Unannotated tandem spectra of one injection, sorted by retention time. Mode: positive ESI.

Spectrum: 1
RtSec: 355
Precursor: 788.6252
productMz: [788.6240, 647.5027, 599.5038, 502.3253, 361.2722, 185.0767, 184.0732]
RelativeIntensity: [100, 60, 5, 3, 3, 2, 32]

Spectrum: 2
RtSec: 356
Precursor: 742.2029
productMz: [736.5495, 736.0530, 573.5146, 546.5245, 528.5153, 469.2967, 184.0738, 125.0013]
RelativeIntensity: [5, 6, 7, 8, 17, 7, 100, 10]

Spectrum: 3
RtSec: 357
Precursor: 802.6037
productMz: [744.5546, 743.4596, 619.4671, 597.4901, 184.0731]
RelativeIntensity: [100, 23, 23, 4, 30]

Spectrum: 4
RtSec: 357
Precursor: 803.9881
productMz: [751.5832, 745.6169, 745.5516, 744.5677, 744.5247, 744.4671, 620.4720, 619.4784, 221.0472, 184.0718]
RelativeIntensity: [6, 7, 100, 5, 9, 23, 23, 5, 5, 44]

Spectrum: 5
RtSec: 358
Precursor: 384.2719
productMz: [384.2720, 375.2669, 262.2512, 240.0324, 222.0179, 184.0730, 162.9467, 136.9310, 118.9195, 93.0733]
RelativeIntensity: [100, 19, 12, 2, 4, 2, 23, 5, 4, 2]

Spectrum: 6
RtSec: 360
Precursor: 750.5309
productMz: [748.5614, 710.4567, 708.4655, 692.5070, 569.5073, 568.5042, 546.5292, 529.5152, 528.5123, 184.0733]
RelativeIntensity: [94, 50, 52, 93, 53, 64, 76, 51, 100, 69]

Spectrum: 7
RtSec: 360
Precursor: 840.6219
productMz: [840.6176, 782.5703, 184.0726]
RelativeIntensity: [30, 100, 16]

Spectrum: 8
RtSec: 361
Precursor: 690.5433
productMz: [690.5388, 549.4919, 184.0733, 86.0977]
RelativeIntensity: [100, 20, 36, 4]

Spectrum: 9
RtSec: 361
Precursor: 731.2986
productMz: [713.5930, 185.0772, 184.0737, 125.0007]
RelativeIntensity: [7, 23, 100, 4]

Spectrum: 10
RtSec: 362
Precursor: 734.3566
productMz: [732.2395, 185.0773, 184.0745, 125.0010]
RelativeIntensity: [6, 23, 100, 4]

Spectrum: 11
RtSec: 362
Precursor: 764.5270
productMz: [623.5014, 337.2724, 184.0733]
RelativeIntensity: [100, 8, 55]

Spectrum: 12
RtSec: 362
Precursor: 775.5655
productMz: [775.5656, 685.4712, 478.3273, 184.0752]
RelativeIntensity: [100, 3, 5, 16]

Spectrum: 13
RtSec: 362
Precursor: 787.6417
productMz: [787.6461, 769.6041, 729.5850, 729.5662, 646.5040, 550.3330, 184.0717]
RelativeIntensity: [39, 8, 22, 15, 7, 58, 100]

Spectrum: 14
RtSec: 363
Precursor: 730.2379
productMz: [184.0734, 125.0000]
RelativeIntensity: [100, 7]

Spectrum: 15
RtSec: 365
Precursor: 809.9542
productMz: [807.0116, 186.0779, 185.0764, 184.0736, 125.0000]
RelativeIntensity: [7, 23, 37, 100, 5]

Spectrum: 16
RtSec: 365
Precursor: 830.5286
productMz: [771.4831, 770.5153, 770.4833, 647.4924, 646.4875, 645.4771, 625.5123, 184.0738]
RelativeIntensity: [83, 5, 19, 100, 30, 8, 16, 15]

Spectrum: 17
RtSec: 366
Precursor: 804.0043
productMz: [784.5439, 782.5854, 186.0766, 185.0764, 184.0733, 124.9978]
RelativeIntensity: [7, 7, 5, 13, 100, 4]

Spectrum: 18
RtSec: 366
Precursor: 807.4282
productMz: [805.0079, 185.0763, 184.0741, 125.0007]
RelativeIntensity: [7, 16, 100, 5]

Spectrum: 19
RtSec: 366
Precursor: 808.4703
productMz: [806.0071, 186.0782, 185.0767, 184.0740, 125.0008]
RelativeIntensity: [7, 10, 27, 100, 4]

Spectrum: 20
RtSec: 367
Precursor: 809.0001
productMz: [186.0780, 185.0771, 184.0741, 125.0008]
RelativeIntensity: [9, 25, 100, 5]

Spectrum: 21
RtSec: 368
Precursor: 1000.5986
productMz: [1000.5959, 806.5675, 184.0735]
RelativeIntensity: [18, 100, 10]

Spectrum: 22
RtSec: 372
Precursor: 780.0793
productMz: [760.5735, 759.5719, 759.5505, 758.5784, 185.0770, 184.0722]
RelativeIntensity: [42, 68, 22, 100, 19, 88]

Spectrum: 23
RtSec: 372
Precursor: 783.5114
productMz: [781.0835, 185.0769, 184.0742, 125.0008]
RelativeIntensity: [8, 23, 100, 5]

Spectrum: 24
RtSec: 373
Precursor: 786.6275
productMz: [187.0804, 186.0788, 185.0763, 184.0741, 125.0009]
RelativeIntensity: [12, 47, 51, 100, 5]

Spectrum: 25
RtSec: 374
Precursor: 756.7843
productMz: [185.0757, 184.0732, 125.0016]
RelativeIntensity: [14, 100, 5]

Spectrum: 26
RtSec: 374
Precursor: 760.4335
productMz: [186.0777, 185.0767, 184.0738, 125.0005]
RelativeIntensity: [9, 28, 100, 5]

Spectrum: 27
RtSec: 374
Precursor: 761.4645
productMz: [186.0776, 185.0763, 184.0733]
RelativeIntensity: [26, 40, 100]

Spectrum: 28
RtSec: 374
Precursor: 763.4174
productMz: [623.4969, 187.0912, 187.0762, 186.0800, 185.0777, 184.0737, 126.0071, 125.0020, 86.0960]
RelativeIntensity: [5, 11, 7, 49, 54, 100, 6, 7, 9]

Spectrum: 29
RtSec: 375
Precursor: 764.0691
productMz: [623.5032, 186.0781, 185.0753, 184.0731]
RelativeIntensity: [100, 7, 7, 8]

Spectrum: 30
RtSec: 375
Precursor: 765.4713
productMz: [624.5060, 623.5013]
RelativeIntensity: [100, 13]

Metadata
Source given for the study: Homo sapiens/Rattus norvegicus
Method: QTOF positive mode
Study: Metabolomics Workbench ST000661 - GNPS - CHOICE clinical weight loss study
